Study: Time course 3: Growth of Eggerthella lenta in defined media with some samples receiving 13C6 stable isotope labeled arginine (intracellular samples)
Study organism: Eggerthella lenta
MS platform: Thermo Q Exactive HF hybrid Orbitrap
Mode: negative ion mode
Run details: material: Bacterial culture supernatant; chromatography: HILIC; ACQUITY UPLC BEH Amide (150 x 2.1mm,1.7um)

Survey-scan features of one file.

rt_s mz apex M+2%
532 74.025 4.1e4 -
532 121.004 3.7e4 -
532 179.056 3.6e4 -
532 165.075 3.0e4 -
532 490.113 2.8e4 -
532 161.046 2.7e4 -
532 189.940 2.5e4 -
532 775.277 2.3e4 -
532 166.044 2.3e4 -
532 124.955 1.8e4 -
532 187.937 1.7e4 -
532 233.155 1.5e4 -
532 101.024 1.3e4 -
532 111.020 1.8e5 -
532 235.926 1.1e5 -
532 276.066 8.7e4 -
532 171.932 4.0e4 -
532 100.926 3.2e4 -
532 584.218 2.0e4 -
532 501.081 2.0e4 -
532 144.955 1.6e4 -
532 85.947 1.4e4 -
533 257.011 5.7e4 -
533 131.090 5.5e4 -
534 90.988 6.2e4 -
534 231.866 3.5e4 -
534 135.001 2.1e4 -
534 120.012 2.0e4 -
534 429.125 1.8e4 -
534 144.891 1.7e4 -
534 118.933 1.5e4 -
534 143.054 1.4e4 -
534 188.942 6.5e4 -
534 469.144 2.5e4 -
534 61.979 2.2e4 -
534 456.145 2.1e4 -
535 167.997 7.4e4 -
535 222.044 7.3e4 -
535 175.925 2.3e4 -
535 397.140 2.2e4 -
535 491.126 2.2e4 -
535 117.043 1.5e4 -
536 439.154 4.0e4 -
536 147.927 2.5e4 -
536 203.937 1.8e4 -
536 275.958 1.8e4 -
536 187.889 1.7e4 -
536 131.035 1.7e4 -
537 130.051 1.5e5 -
537 294.048 9.8e4 -
537 175.072 6.2e4 -
537 232.047 5.8e4 -
537 132.067 3.5e4 -
537 115.943 3.3e4 -
537 439.081 3.2e4 -
537 229.952 2.3e4 -
537 116.951 2.2e4 -
537 234.044 2.0e4 -
537 451.110 1.8e4 -
537 441.079 1.6e4 -
537 212.130 1.6e4 -
537 297.005 1.3e5 15
537 247.963 1.9e4 -
537 112.040 1.6e4 -
538 311.038 3.1e4 -
539 174.049 4.8e4 -
539 258.050 2.2e4 -
539 131.056 1.9e4 -
539 174.042 1.8e4 -
539 517.097 1.8e4 -
539 318.987 1.7e4 -
539 99.926 2.2e5 -
539 259.066 1.2e5 -
539 217.953 1.0e5 -
539 114.934 7.4e4 -
539 117.919 6.7e4 -
539 118.927 4.4e4 -
539 314.007 4.4e4 -
539 390.871 4.1e4 -
539 87.009 2.9e4 -
539 215.068 2.6e4 -
539 190.084 2.3e4 -
539 159.939 1.9e4 -
539 322.020 1.8e4 -
539 178.051 1.8e4 -
539 117.056 1.7e4 -
539 143.046 1.7e4 -
539 184.890 1.6e4 -
539 135.059 1.6e4 -
539 137.036 1.6e4 -
539 135.002 1.5e4 -
540 310.064 7.9e4 -
540 231.945 2.4e4 -
540 68.014 1.8e4 -
540 172.023 1.5e4 -
541 91.020 5.3e4 -
541 61.997 2.7e4 -
542 171.947 3.1e4 -
542 388.007 2.8e4 -
542 99.926 2.1e5 -
542 89.025 1.7e5 -
542 111.020 1.6e5 -
542 130.051 1.5e5 -
542 281.027 1.1e5 -
542 115.944 3.6e4 -
542 131.054 3.4e4 -
542 165.895 3.3e4 -
542 146.922 3.3e4 -
542 102.957 1.6e4 -
542 240.871 1.4e4 -
543 369.044 5.4e4 -
543 121.030 4.4e4 -
543 119.908 3.1e4 -
543 231.864 2.1e4 -
543 100.915 2.1e4 -
544 136.892 7.0e4 -
544 140.986 2.7e4 -
544 100.953 2.0e4 -
544 141.031 1.9e4 -
544 214.131 1.7e4 -
544 327.054 1.6e4 -
544 130.051 1.5e5 -
544 223.909 5.2e4 -
544 273.891 3.7e4 -
544 197.963 2.9e4 -
544 192.900 2.5e4 -
544 171.911 2.5e4 -
544 135.895 2.2e4 -
544 144.956 1.9e4 -
544 362.035 1.9e4 -
544 378.051 1.9e4 -
544 90.934 1.8e4 -
544 137.036 1.6e4 -
544 285.909 1.6e4 -
544 225.898 1.6e4 -
544 229.901 1.4e4 -
544 250.018 1.4e4 -
544 128.062 1.4e4 -
545 113.926 1.3e5 -
545 163.898 8.4e4 -
545 129.976 6.3e4 -
545 132.868 4.0e4 -
545 119.947 3.4e4 -
545 214.880 3.4e4 -
545 102.949 3.0e4 -
545 180.900 1.6e4 -
545 293.176 1.6e4 -
545 162.839 1.5e4 -
545 113.008 1.5e4 -
545 160.842 1.3e4 -
546 134.895 2.1e5 -
546 194.906 1.5e5 -
546 177.903 6.7e4 -
546 142.929 6.4e4 -
546 215.877 6.3e4 -
546 220.008 6.2e4 -
546 116.930 2.8e4 -
546 195.906 2.5e4 -
546 143.916 1.9e4 -
546 115.926 1.8e4 -
547 213.880 1.5e5 -
547 248.922 1.4e5 -
547 160.936 7.7e4 -
547 192.929 4.3e4 -
547 128.960 3.8e4 -
547 115.898 3.4e4 -
547 201.906 3.3e4 -
547 299.919 3.0e4 -
547 61.980 2.7e4 -
547 258.916 2.7e4 -
547 116.906 2.4e4 -
547 207.931 2.2e4 -
547 180.973 1.8e4 -
547 174.129 1.8e4 -
547 144.892 1.8e4 -
547 265.851 1.7e4 -
547 267.848 1.4e4 -
547 449.974 2.6e4 -
547 249.922 1.6e4 -
547 214.989 1.6e4 -
547 144.893 1.4e4 -
548 99.926 1.7e5 -
548 372.031 7.3e4 -
548 146.923 1.8e4 -
548 470.008 1.5e4 -
548 207.919 1.4e4 -
549 132.067 1.1e5 -
549 221.903 2.6e4 -
549 199.851 1.8e4 -
549 154.928 1.6e4 -
549 275.880 1.5e4 -
549 212.130 1.4e4 -
550 187.120 3.1e4 -
550 78.959 2.5e5 -
550 216.929 1.8e5 -
550 159.965 1.2e5 -
550 216.854 7.6e4 -
550 448.027 4.3e4 -
550 152.002 3.4e4 -
551 314.906 2.0e5 -
551 444.820 9.1e4 -
551 212.020 1.7e4 -
552 782.809 4.0e4 -
554 684.833 7.8e4 -
554 194.182 3.4e4 -
554 195.715 3.0e4 -
554 586.855 2.2e5 -
554 276.861 2.2e5 -
554 158.925 1.9e5 -
554 97.974 1.3e5 -
554 73.231 1.3e5 -
554 80.963 1.0e5 -
554 73.233 8.9e4 -
554 97.239 7.6e4 -
554 96.701 7.5e4 -
554 62.964 3.7e4 -
554 97.726 2.9e4 -
555 102.020 1.7e5 -
555 164.957 1.3e5 -
555 267.012 7.1e4 -
555 610.801 6.6e4 -
555 88.041 4.0e4 -
555 80.975 2.1e4 -
556 392.905 8.1e4 -
556 161.046 3.2e4 -
556 79.967 3.1e4 -
556 490.882 3.1e4 -
556 374.839 3.0e4 -
556 141.031 2.2e4 -
556 293.928 5.0e4 -
557 512.823 1.7e5 -
557 414.847 9.1e4 -
557 706.814 3.9e4 -
557 194.895 2.0e5 -
557 294.872 1.8e5 -
557 78.946 8.8e4 -
557 176.891 7.7e4 -
557 292.828 7.5e4 -
557 542.797 5.1e4 -
558 194.901 2.4e5 -
558 194.960 7.3e4 -
558 179.885 3.9e4 -
558 304.992 3.0e4 -
558 350.997 2.9e4 -
558 198.918 2.4e4 -
558 259.859 1.9e4 -
558 243.864 1.9e4 -
558 156.030 1.7e4 -
559 411.018 8.7e4 -
559 608.921 8.3e4 -
559 606.972 7.7e4 -
559 510.860 1.4e5 -
559 78.958 6.1e4 -
559 387.846 2.8e4 -
559 289.869 2.6e4 -
559 165.075 2.4e4 -
559 78.973 2.1e4 -
560 207.015 8.4e4 -
560 139.975 2.1e4 -
560 116.058 1.5e4 -
561 196.945 4.2e4 -
561 335.875 2.6e4 -
561 446.821 2.5e4 -
561 68.014 1.7e4 -
561 89.025 2.1e5 -
561 130.051 1.8e5 -
561 198.894 9.2e4 -
561 741.926 5.0e4 -
561 643.948 3.9e4 -
561 144.046 3.0e4 -
561 839.902 2.9e4 -
561 752.917 2.4e4 -
561 161.914 2.3e4 -
561 145.051 1.6e4 -
561 98.949 1.4e4 -
562 237.898 9.1e4 -
562 198.899 5.4e4 -
562 216.854 3.9e4 -
562 210.963 3.6e4 -
562 176.020 3.4e4 -
562 253.043 2.9e4 -
562 273.997 2.1e4 -
563 341.048 1.1e5 -
563 296.820 4.5e4 -
563 134.895 4.0e4 -
563 394.111 3.3e4 -
563 439.026 2.6e4 -
563 692.936 2.0e4 -
563 136.892 1.5e4 -
563 346.843 2.0e4 -
563 274.021 1.8e4 -
563 819.460 1.7e4 -
563 193.070 1.5e4 -
564 159.965 1.0e5 -
564 196.846 3.5e4 -
564 390.871 2.2e4 -
564 188.942 2.0e4 -
564 88.988 1.6e4 -
565 232.932 1.3e5 -
565 233.930 2.9e4 -
565 186.934 1.8e4 -
565 253.988 5.9e4 -
565 209.998 4.8e4 -
565 815.259 4.4e4 -
565 544.173 3.8e4 -
566 89.025 2.0e5 -
566 93.046 8.2e4 -
566 717.283 6.6e4 -
566 137.036 5.1e4 -
566 179.125 4.1e4 -
566 369.198 2.4e4 -
566 202.929 2.0e4 -
566 137.024 1.7e4 -
567 521.328 1.9e5 -
567 132.067 1.7e5 -
567 155.060 1.4e5 -
567 241.092 1.2e5 -
567 328.174 8.2e4 -
567 695.441 6.4e4 -
567 110.072 6.1e4 -
567 91.020 5.0e4 -
567 132.080 3.5e4 -
567 502.286 3.1e4 -
567 190.889 2.5e4 -
567 793.417 2.4e4 -
567 71.014 2.1e4 -
567 129.936 2.0e4 -
567 91.000 1.8e4 -
567 123.009 1.4e4 -
567 90.988 5.5e4 -
567 209.081 4.2e4 -
567 98.939 4.0e4 -
567 191.987 4.0e4 -
567 236.100 3.9e4 -
567 132.923 2.9e4 -
567 115.923 2.4e4 -
567 319.035 1.8e4 -
567 467.176 1.6e4 -
567 116.012 1.5e4 -
567 118.030 1.4e4 -
568 282.023 1.1e5 -
568 106.041 2.2e4 -
568 212.018 2.1e4 -
568 306.059 1.5e4 -
569 543.171 2.1e5 -
569 73.030 4.2e4 -
570 252.039 2.3e5 -
570 232.931 2.2e5 -
570 369.059 2.1e5 -
570 159.965 1.5e5 -
570 641.148 9.9e4 -
570 739.126 5.6e4 -
570 207.015 4.4e4 -
570 163.025 3.6e4 -
570 134.895 3.5e4 -
570 390.871 2.3e4 -
570 663.130 2.3e4 -
571 111.020 1.7e5 -
571 96.953 1.1e5 -
571 229.937 1.0e5 -
571 233.930 5.9e4 -
571 147.030 5.8e4 -
571 391.041 5.7e4 -
571 113.926 5.3e4 -
571 293.064 4.9e4 -
571 489.018 4.6e4 -
571 188.942 3.7e4 -
571 565.153 2.5e4 -
571 191.020 2.3e4 -
571 171.911 2.1e4 -
571 116.953 1.8e4 -
571 185.948 1.4e4 -
571 187.098 1.4e4 -
571 334.077 1.3e4 -
571 565.013 8.5e4 -
571 586.995 3.9e4 -
571 243.075 2.9e4 -
571 662.990 2.4e4 -
571 91.008 1.4e4 -
573 327.033 6.7e4 -
573 90.988 5.0e4 -
573 118.927 3.9e4 -
573 332.032 3.4e4 -
573 116.930 2.3e4 -
573 116.905 2.2e4 -
573 116.996 1.7e4 -
574 105.019 7.0e4 -
574 93.046 4.3e4 -
574 158.925 1.8e4 -
574 229.060 1.2e5 -
574 272.066 7.6e4 -
574 155.060 5.5e4 -
574 187.018 3.3e4 -
574 132.030 3.1e4 -
574 146.046 3.0e4 -
574 110.072 2.8e4 -
574 137.036 2.4e4 -
574 293.176 2.3e4 -
574 254.914 2.2e4 -
574 684.972 2.2e4 -
